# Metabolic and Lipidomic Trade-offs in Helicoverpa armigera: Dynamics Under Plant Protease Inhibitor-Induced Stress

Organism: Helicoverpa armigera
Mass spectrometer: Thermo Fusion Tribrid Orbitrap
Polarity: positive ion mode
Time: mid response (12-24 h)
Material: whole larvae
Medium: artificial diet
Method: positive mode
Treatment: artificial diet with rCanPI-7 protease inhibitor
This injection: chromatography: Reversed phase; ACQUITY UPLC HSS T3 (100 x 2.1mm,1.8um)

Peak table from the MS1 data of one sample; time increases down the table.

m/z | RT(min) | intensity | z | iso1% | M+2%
639.527 | 9.91 | 8.8e5 | 1 | 31 | -
781.606 | 9.91 | 5.2e5 | - | - | -
1181.311 | 9.91 | 4.6e5 | 2 | 133 | -
780.629 | 9.91 | 4.0e5 | - | - | -
787.058 | 9.91 | 3.8e5 | - | - | -
774.120 | 9.91 | 3.7e5 | - | - | -
787.599 | 9.91 | 2.7e5 | - | - | -
1182.270 | 9.91 | 2.6e5 | - | - | -
680.476 | 9.91 | 2.1e5 | - | - | -
939.508 | 9.91 | 1.5e5 | - | - | -
269.209 | 9.91 | 1.1e5 | - | - | -
788.573 | 9.91 | 1.1e5 | - | - | -
864.555 | 9.91 | 9.9e4 | - | - | -
603.408 | 9.91 | 9.6e4 | - | - | -
521.416 | 9.91 | 9.6e4 | - | - | -
263.235 | 9.91 | 9.0e4 | - | - | -
824.588 | 9.94 | 8.6e5 | 1 | 34 | 21
791.540 | 9.94 | 7.2e5 | 2 | 85 | -
780.616 | 9.94 | 6.1e5 | 1 | 55 | -
1192.302 | 9.94 | 5.5e5 | 2 | 149 | -
750.025 | 9.94 | 4.6e5 | 2 | 83 | -
760.544 | 9.94 | 3.5e5 | 1 | 46 | -
1140.299 | 9.94 | 2.8e5 | - | - | -
667.550 | 9.94 | 1.8e5 | - | - | -
431.383 | 9.94 | 1.7e5 | - | - | -
1130.266 | 9.94 | 1.5e5 | - | - | -
725.555 | 9.94 | 1.4e5 | - | - | -
403.354 | 9.94 | 1.2e5 | - | - | -
700.487 | 9.97 | 1.0e6 | 1 | 47 | -
835.589 | 9.97 | 8.8e5 | 2 | 79 | -
819.508 | 9.97 | 5.8e5 | - | - | -
614.532 | 9.97 | 4.4e5 | 1 | 50 | -
860.489 | 9.97 | 3.6e5 | - | - | -
678.502 | 9.97 | 3.5e5 | 1 | 39 | -
765.508 | 9.97 | 2.2e5 | - | - | -
305.267 | 9.97 | 2.0e5 | - | - | -
645.493 | 9.97 | 1.6e5 | - | - | -
662.472 | 9.97 | 1.4e5 | - | - | -
393.407 | 9.97 | 1.2e5 | - | - | -
512.413 | 9.97 | 1.1e5 | - | - | -
584.558 | 10.00 | 1.5e6 | 1 | 33 | 12
776.576 | 10.00 | 1.2e6 | 1 | 58 | 13
407.288 | 10.00 | 1.2e6 | 1 | 28 | -
538.516 | 10.00 | 7.3e5 | 1 | 34 | -
1006.735 | 10.00 | 4.1e5 | 1 | 58 | -
938.504 | 10.00 | 3.7e5 | - | - | -
1010.765 | 10.00 | 1.8e5 | - | - | -
830.566 | 10.00 | 1.6e5 | 1 | 77 | -
926.518 | 10.00 | 9.7e4 | - | - | -
675.505 | 10.03 | 6.0e5 | 1 | 42 | -
531.405 | 10.03 | 4.1e5 | 1 | 38 | -
936.693 | 10.03 | 3.9e5 | 1 | 61 | -
426.428 | 10.03 | 3.2e5 | 1 | 41 | -
940.724 | 10.03 | 1.8e5 | - | - | -
537.448 | 10.03 | 1.6e5 | - | - | -
1006.492 | 10.03 | 1.2e5 | - | - | -
756.513 | 10.03 | 9.0e4 | - | - | -
506.417 | 10.06 | 1.0e6 | 1 | 31 | -
726.502 | 10.06 | 5.7e5 | 1 | 42 | -
591.495 | 10.06 | 4.9e5 | - | - | -
516.423 | 10.06 | 3.0e5 | 1 | 30 | -
530.417 | 10.06 | 2.9e5 | - | - | -
625.520 | 10.06 | 2.4e5 | - | - | -
663.450 | 10.06 | 2.0e5 | - | - | -
887.509 | 10.06 | 1.2e5 | - | - | -
511.373 | 10.06 | 1.0e5 | - | - | -
801.069 | 10.06 | 1.0e5 | - | - | -
877.559 | 10.06 | 9.3e4 | - | - | -
609.465 | 10.06 | 8.3e4 | - | - | -
553.386 | 10.06 | 7.9e4 | - | - | -
617.511 | 10.09 | 7.6e5 | 1 | 57 | -
813.576 | 10.09 | 7.4e5 | 2 | 77 | -
803.594 | 10.09 | 7.2e5 | 1 | 30 | -
607.490 | 10.09 | 7.1e5 | 1 | 37 | -
902.570 | 10.09 | 6.6e5 | 1 | 49 | 20
657.504 | 10.09 | 6.3e5 | - | - | -
571.509 | 10.09 | 4.2e5 | - | - | -
705.550 | 10.09 | 3.9e5 | 1 | 53 | -
589.479 | 10.09 | 3.5e5 | 1 | 42 | -
470.360 | 10.09 | 2.4e5 | - | - | -
962.709 | 10.09 | 2.2e5 | 1 | 58 | -
817.566 | 10.09 | 2.0e5 | - | - | -
1004.197 | 10.09 | 1.6e5 | - | - | -
564.532 | 10.09 | 1.6e5 | - | - | -
760.580 | 10.09 | 1.2e5 | - | - | -
511.325 | 10.09 | 1.2e5 | - | - | -
438.376 | 10.09 | 8.4e4 | - | - | -
522.412 | 10.09 | 8.0e4 | - | - | -
615.435 | 10.09 | 7.5e4 | - | - | -
747.513 | 10.12 | 1.1e6 | 1 | 40 | -
575.500 | 10.12 | 1.1e6 | 1 | 53 | 10
794.573 | 10.12 | 9.7e5 | - | - | -
666.546 | 10.12 | 7.4e5 | - | - | -
769.495 | 10.12 | 5.8e5 | 1 | 53 | -
429.370 | 10.12 | 4.9e5 | 1 | 34 | -
528.496 | 10.12 | 4.3e5 | 1 | 37 | -
760.508 | 10.12 | 4.2e5 | 1 | 44 | -
892.667 | 10.12 | 2.3e5 | 1 | 42 | -
534.448 | 10.12 | 2.0e5 | - | - | -
791.477 | 10.12 | 1.8e5 | 1 | 45 | -
337.272 | 10.12 | 1.8e5 | - | - | -
981.683 | 10.12 | 1.7e5 | 2 | 145 | -
709.522 | 10.12 | 1.6e5 | - | - | -
822.582 | 10.12 | 1.3e5 | - | - | -
503.316 | 10.12 | 1.3e5 | - | - | -
793.068 | 10.12 | 1.1e5 | - | - | -
484.469 | 10.12 | 1.1e5 | - | - | -
533.428 | 10.12 | 9.5e4 | - | - | -
563.464 | 10.12 | 9.4e4 | - | - | -
615.495 | 10.15 | 1.2e6 | 1 | 45 | -
279.230 | 10.15 | 1.0e6 | 1 | 24 | -
297.240 | 10.15 | 7.0e5 | - | - | -
799.528 | 10.15 | 6.4e5 | 1 | 50 | -
883.525 | 10.15 | 5.3e5 | 1 | 49 | 17
671.461 | 10.15 | 5.3e5 | 1 | 42 | -
739.531 | 10.15 | 3.9e5 | 1 | 50 | -
959.670 | 10.15 | 3.3e5 | 2 | 97 | -
623.458 | 10.15 | 2.9e5 | 1 | 33 | -
353.266 | 10.15 | 1.2e5 | - | - | -
567.478 | 10.15 | 1.1e5 | - | - | -
1179.964 | 10.15 | 8.9e4 | - | - | -
673.498 | 10.15 | 8.7e4 | - | - | -
462.358 | 10.15 | 8.6e4 | - | - | -
633.505 | 10.18 | 1.3e6 | 1 | 39 | 23
624.516 | 10.18 | 6.4e5 | - | - | -
629.472 | 10.18 | 6.2e5 | 1 | 38 | -
861.543 | 10.18 | 6.1e5 | 1 | 54 | 21
601.515 | 10.18 | 4.7e5 | 1 | 35 | -
792.065 | 10.18 | 4.6e5 | 2 | 71 | -
713.540 | 10.18 | 4.6e5 | - | - | -
770.052 | 10.18 | 3.3e5 | - | - | -
624.552 | 10.18 | 3.2e5 | 1 | 47 | -
736.529 | 10.18 | 2.5e5 | 1 | 48 | -
623.531 | 10.18 | 2.4e5 | 1 | 42 | -
758.529 | 10.18 | 2.1e5 | - | - | -
710.469 | 10.18 | 1.7e5 | 1 | 53 | -
905.507 | 10.18 | 1.7e5 | - | - | -
896.697 | 10.18 | 1.6e5 | - | - | -
677.528 | 10.18 | 1.5e5 | - | - | -
796.579 | 10.18 | 1.5e5 | - | - | -
601.444 | 10.18 | 1.2e5 | - | - | -
747.597 | 10.18 | 9.8e4 | - | - | -
618.454 | 10.18 | 9.1e4 | - | - | -
545.414 | 10.18 | 9.0e4 | - | - | -
474.399 | 10.18 | 8.5e4 | - | - | -
261.219 | 10.18 | 8.3e4 | - | - | -
672.522 | 10.18 | 7.7e4 | - | - | -
610.537 | 10.18 | 7.6e4 | - | - | -
805.610 | 10.18 | 7.4e4 | - | - | -
790.554 | 10.22 | 8.5e5 | 1 | 78 | -
696.537 | 10.22 | 6.3e5 | 1 | 48 | -
808.505 | 10.22 | 2.1e5 | 1 | 52 | -
773.529 | 10.22 | 1.4e5 | - | - | -
965.700 | 10.22 | 1.4e5 | - | - | -
846.544 | 10.22 | 1.4e5 | - | - | -
842.548 | 10.22 | 1.2e5 | - | - | -
962.756 | 10.22 | 8.6e4 | - | - | -
762.544 | 10.22 | 8.5e4 | - | - | -
1153.949 | 10.22 | 6.1e4 | - | - | -
526.516 | 10.25 | 9.3e5 | 1 | 37 | -
820.502 | 10.25 | 4.6e5 | 1 | 45 | -
937.656 | 10.25 | 3.7e5 | 2 | 85 | -
872.560 | 10.25 | 3.2e5 | 1 | 60 | -
787.555 | 10.25 | 2.3e5 | - | - | -
778.026 | 10.25 | 2.3e5 | - | - | -
617.472 | 10.25 | 1.7e5 | - | - | -
778.556 | 10.25 | 9.9e4 | 2 | 120 | -
467.298 | 10.25 | 8.8e4 | - | - | -
313.272 | 10.25 | 7.5e4 | - | - | -
790.531 | 10.29 | 5.4e5 | - | - | -
866.570 | 10.29 | 3.1e5 | - | - | -
747.537 | 10.29 | 2.9e5 | - | - | -
699.538 | 10.29 | 2.8e5 | 1 | 38 | -
617.451 | 10.29 | 1.8e5 | - | - | -
582.504 | 10.29 | 1.6e5 | - | - | -
484.375 | 10.29 | 1.6e5 | - | - | -
406.327 | 10.29 | 1.6e5 | - | - | -
824.571 | 10.29 | 1.5e5 | - | - | -
628.548 | 10.29 | 1.2e5 | - | - | -
284.329 | 10.29 | 1.0e5 | - | - | -
573.445 | 10.32 | 9.9e5 | - | - | -
915.644 | 10.32 | 7.0e5 | 2 | 92 | -
958.729 | 10.32 | 2.3e5 | - | - | -
960.744 | 10.32 | 2.0e5 | - | - | -
613.477 | 10.32 | 1.7e5 | - | - | -
795.510 | 10.32 | 1.6e5 | - | - | -
605.471 | 10.32 | 1.6e5 | - | - | -
577.363 | 10.32 | 6.7e4 | - | - | -
396.417 | 10.35 | 1.3e6 | - | - | -
764.517 | 10.35 | 1.3e6 | 1 | 50 | -
647.508 | 10.35 | 1.1e6 | 1 | 31 | -
893.630 | 10.35 | 5.1e5 | 2 | 137 | -
654.563 | 10.35 | 4.4e5 | - | - | -
608.521 | 10.35 | 4.3e5 | - | - | -
600.516 | 10.35 | 3.7e5 | - | - | -
725.525 | 10.35 | 3.2e5 | - | - | -
758.466 | 10.35 | 1.8e5 | - | - | -
727.571 | 10.38 | 1.1e6 | - | - | -
832.580 | 10.38 | 1.1e6 | - | - | -
277.214 | 10.38 | 9.8e5 | - | - | -
487.375 | 10.38 | 7.2e5 | - | - | -
463.143 | 10.38 | 4.0e5 | - | - | -
599.500 | 10.41 | 1.3e6 | 1 | 45 | -
573.485 | 10.41 | 5.8e5 | - | - | -
677.520 | 10.41 | 5.1e5 | - | - | -
202.076 | 10.44 | 8.9e5 | - | - | -
718.534 | 10.44 | 8.5e5 | - | - | -
203.084 | 10.44 | 5.4e5 | - | - | -
584.558 | 10.47 | 1.0e6 | 1 | 49 | -
728.573 | 10.49 | 5.3e5 | - | - | -
782.645 | 10.52 | 1.2e6 | - | - | -
782.465 | 10.58 | 8.0e5 | - | - | -
777.103 | 10.58 | 7.6e5 | - | - | -
787.579 | 10.61 | 1.0e6 | - | - | -
732.569 | 10.67 | 8.7e5 | - | - | -
704.565 | 10.67 | 6.4e5 | - | - | -
577.516 | 10.69 | 5.4e5 | - | - | -
764.540 | 10.69 | 4.8e5 | - | - | -
319.282 | 10.69 | 3.8e5 | - | - | -
1195.324 | 10.75 | 1.4e6 | 1 | 99 | -
683.506 | 10.75 | 1.3e6 | 1 | 33 | -
795.063 | 10.75 | 1.1e6 | - | - | -
826.600 | 10.75 | 9.0e5 | 1 | 68 | -
1199.767 | 10.75 | 7.4e5 | - | - | -
723.536 | 10.75 | 6.5e5 | - | - | -
673.525 | 10.75 | 5.3e5 | - | - | -
749.526 | 10.75 | 4.7e5 | - | - | -
631.486 | 10.75 | 4.1e5 | - | - | -
848.560 | 10.75 | 3.6e5 | - | - | -
606.506 | 10.78 | 1.4e6 | 1 | 50 | -
700.567 | 10.78 | 9.6e5 | - | - | -
601.477 | 10.78 | 8.8e5 | - | - | -
612.589 | 10.78 | 8.5e5 | 1 | 42 | -
553.480 | 10.78 | 7.1e5 | - | - | -
369.349 | 10.78 | 5.2e5 | - | - | -
537.484 | 10.78 | 4.5e5 | - | - | -
589.479 | 10.78 | 4.3e5 | - | - | -
555.494 | 10.78 | 3.9e5 | - | - | -
762.523 | 10.78 | 3.7e5 | - | - | -
492.474 | 10.81 | 1.4e6 | 1 | 25 | -
872.532 | 10.81 | 1.3e6 | 1 | 73 | -
617.510 | 10.81 | 9.6e5 | - | - | -
801.542 | 10.81 | 6.9e5 | - | - | -
907.644 | 10.81 | 4.8e5 | 2 | 97 | -
565.479 | 10.81 | 2.4e5 | - | - | -
469.364 | 10.84 | 9.7e5 | 1 | 49 | -
603.531 | 10.84 | 9.3e5 | 1 | 60 | -
573.445 | 10.84 | 9.0e5 | 1 | 55 | -
608.521 | 10.84 | 7.7e5 | 1 | 46 | -
540.507 | 10.84 | 6.4e5 | - | - | -
603.492 | 10.84 | 6.2e5 | - | - | -
960.742 | 10.84 | 5.0e5 | - | - | -
874.576 | 10.84 | 4.9e5 | - | - | -
635.520 | 10.84 | 4.8e5 | - | - | -
885.540 | 10.84 | 4.7e5 | - | - | -
667.559 | 10.84 | 3.4e5 | - | - | -
504.474 | 10.84 | 3.0e5 | - | - | -
485.287 | 10.84 | 2.7e5 | - | - | -
721.582 | 10.87 | 1.2e6 | 1 | 45 | -
581.510 | 10.87 | 1.1e6 | 1 | 51 | -
691.571 | 10.87 | 7.0e5 | - | - | -
559.469 | 10.87 | 6.7e5 | - | - | -
760.482 | 10.87 | 6.7e5 | - | - | -
598.538 | 10.87 | 6.2e5 | 1 | 56 | -
574.477 | 10.87 | 5.4e5 | - | - | -
962.758 | 10.87 | 3.9e5 | - | - | -
958.728 | 10.87 | 3.7e5 | - | - | -
703.534 | 10.90 | 1.2e6 | - | - | -
693.573 | 10.90 | 5.9e5 | - | - | -
804.607 | 10.93 | 1.2e6 | 1 | 54 | -
703.607 | 10.93 | 1.1e6 | - | - | -
716.548 | 10.93 | 8.1e5 | 1 | 63 | -
580.489 | 10.93 | 4.4e5 | - | - | -
584.521 | 10.93 | 2.3e5 | - | - | -
610.537 | 10.96 | 5.6e5 | - | - | -
593.510 | 10.96 | 4.6e5 | - | - | -
427.249 | 10.96 | 3.4e5 | - | - | -
704.537 | 10.98 | 5.8e5 | - | - | -
864.122 | 10.98 | 4.6e5 | - | - | -
602.521 | 10.98 | 4.1e5 | - | - | -
754.531 | 11.01 | 5.7e5 | - | - | -
628.550 | 11.04 | 1.1e6 | 1 | 45 | -
663.542 | 11.04 | 7.7e5 | - | - | -
770.061 | 11.07 | 1.1e6 | - | - | -
758.633 | 11.07 | 1.1e6 | - | - | -
601.517 | 11.07 | 9.1e5 | - | - | -
202.078 | 11.07 | 9.0e5 | - | - | -
675.544 | 11.10 | 8.8e5 | - | - | -
704.523 | 11.10 | 7.1e5 | - | - | -
1148.843 | 11.10 | 4.5e5 | - | - | -
740.546 | 11.13 | 1.1e6 | 1 | 44 | -
554.514 | 11.16 | 6.4e5 | - | - | -
548.504 | 11.16 | 5.4e5 | - | - | -
764.802 | 11.16 | 4.5e5 | - | - | -
536.504 | 11.16 | 4.4e5 | - | - | -
524.503 | 11.16 | 2.8e5 | - | - | -
798.609 | 11.18 | 1.4e6 | - | - | -
579.498 | 11.18 | 8.5e5 | - | - | -
791.143 | 11.18 | 7.8e5 | - | - | -
429.372 | 11.18 | 6.6e5 | - | - | -
778.111 | 11.18 | 6.4e5 | - | - | -
883.611 | 11.18 | 4.7e5 | - | - | -
784.507 | 11.21 | 1.3e6 | - | - | -
784.653 | 11.21 | 1.2e6 | - | - | -
1174.358 | 11.21 | 1.1e6 | 1 | 95 | -
705.555 | 11.21 | 7.9e5 | 1 | 53 | -
1175.862 | 11.21 | 5.5e5 | - | - | -
783.072 | 11.24 | 1.2e6 | - | - | -
1161.851 | 11.24 | 7.9e5 | 2 | 87 | -
708.577 | 11.24 | 6.1e5 | - | - | -
768.590 | 11.24 | 3.7e5 | - | - | -
808.587 | 11.27 | 1.2e6 | - | - | -
598.541 | 11.27 | 6.4e5 | 1 | 58 | -
1172.843 | 11.27 | 6.4e5 | - | - | -
1185.348 | 11.33 | 8.0e5 | 2 | 119 | -
784.495 | 11.33 | 6.6e5 | - | - | -
720.555 | 11.33 | 6.0e5 | 1 | 72 | -
1174.859 | 11.35 | 1.3e6 | - | - | -
807.069 | 11.35 | 1.2e6 | - | - | -
700.528 | 11.35 | 1.2e6 | - | - | -
793.558 | 11.35 | 1.0e6 | 2 | 78 | -
874.556 | 11.35 | 5.8e5 | 1 | 54 | -
822.540 | 11.35 | 4.7e5 | - | - | -
1198.356 | 11.35 | 4.6e5 | 2 | 123 | -
823.543 | 11.35 | 4.3e5 | - | - | -
565.483 | 11.35 | 4.0e5 | - | - | -
1173.345 | 11.35 | 3.4e5 | - | - | -
735.601 | 11.35 | 3.2e5 | - | - | -
610.542 | 11.38 | 1.4e6 | 1 | 41 | -
784.677 | 11.38 | 4.7e5 | - | - | -
620.526 | 11.38 | 3.7e5 | - | - | -
876.597 | 11.38 | 3.2e5 | - | - | -
612.593 | 11.41 | 6.8e5 | 1 | 61 | -
702.544 | 11.41 | 4.9e5 | - | - | -
832.582 | 11.41 | 4.9e5 | 1 | 78 | -
692.522 | 11.41 | 3.6e5 | - | - | -
750.545 | 11.44 | 1.2e6 | 1 | 62 | -
556.530 | 11.44 | 9.9e5 | 1 | 40 | -
738.590 | 11.44 | 7.7e5 | 1 | 40 | -
701.531 | 11.44 | 6.1e5 | - | - | -
577.519 | 11.44 | 5.1e5 | - | - | -
587.465 | 11.44 | 4.5e5 | - | - | -
584.525 | 11.44 | 3.9e5 | - | - | -
755.605 | 11.44 | 3.4e5 | - | - | -
796.527 | 11.44 | 2.5e5 | - | - | -
526.519 | 11.44 | 2.3e5 | - | - | -
944.756 | 11.47 | 7.6e5 | 1 | 56 | -
502.425 | 11.47 | 3.6e5 | - | - | -
802.597 | 11.50 | 1.4e6 | 1 | 56 | -
561.488 | 11.50 | 1.3e6 | 1 | 39 | -
560.502 | 11.50 | 9.9e5 | 1 | 27 | 49
790.558 | 11.50 | 5.6e5 | 1 | 65 | -
711.541 | 11.50 | 4.1e5 | - | - | -
497.456 | 11.50 | 3.8e5 | - | - | -
544.509 | 11.50 | 3.3e5 | - | - | -
578.514 | 11.52 | 1.1e6 | 1 | 42 | -
748.527 | 11.52 | 1.0e6 | 1 | 36 | -
746.613 | 11.52 | 7.3e5 | - | - | -
532.509 | 11.52 | 6.1e5 | - | - | -
568.531 | 11.52 | 6.0e5 | - | - | -
828.624 | 11.52 | 5.1e5 | - | - | -
739.573 | 11.52 | 4.9e5 | - | - | -
1185.735 | 11.52 | 4.5e5 | - | - | -
550.519 | 11.52 | 4.3e5 | - | - | -
602.512 | 11.52 | 2.5e5 | - | - | -
503.429 | 11.52 | 2.1e5 | - | - | -
572.489 | 11.55 | 5.4e5 | - | - | -
591.499 | 11.55 | 4.2e5 | - | - | -
263.237 | 11.55 | 3.1e5 | - | - | -
943.743 | 11.55 | 2.7e5 | - | - | -
603.535 | 11.61 | 9.3e5 | - | - | -
599.504 | 11.64 | 1.4e6 | - | - | -
337.274 | 11.64 | 1.3e6 | - | - | -
655.470 | 11.64 | 8.7e5 | 1 | 42 | -
583.470 | 11.64 | 5.5e5 | - | - | -
338.277 | 11.64 | 5.1e5 | - | - | -
493.660 | 11.64 | 4.1e5 | - | - | -
502.316 | 11.64 | 3.3e5 | - | - | -
430.380 | 11.66 | 7.2e5 | - | - | -
207.099 | 11.66 | 5.6e5 | - | - | -
532.439 | 11.66 | 5.3e5 | - | - | -
413.378 | 11.66 | 5.0e5 | - | - | -
584.474 | 11.66 | 3.7e5 | - | - | -
490.393 | 11.69 | 1.4e6 | - | - | -
794.566 | 11.69 | 1.3e6 | - | - | -
487.221 | 11.69 | 9.1e5 | - | - | -
493.664 | 11.69 | 8.9e5 | - | - | -
504.442 | 11.69 | 8.7e5 | - | - | -
431.388 | 11.69 | 8.0e5 | - | - | -
714.544 | 11.69 | 5.6e5 | - | - | -
240.703 | 11.69 | 3.3e5 | - | - | -
552.441 | 11.72 | 1.1e6 | 1 | 34 | -
788.517 | 11.72 | 4.7e5 | - | - | -
464.144 | 11.72 | 4.0e5 | - | - | -
567.535 | 11.72 | 3.7e5 | - | - | -
518.441 | 11.75 | 1.1e6 | - | - | -
597.528 | 11.75 | 5.2e5 | - | - | -
757.558 | 11.75 | 4.3e5 | - | - | -
719.607 | 11.78 | 1.0e6 | 1 | 51 | -
584.562 | 11.78 | 4.2e5 | - | - | -
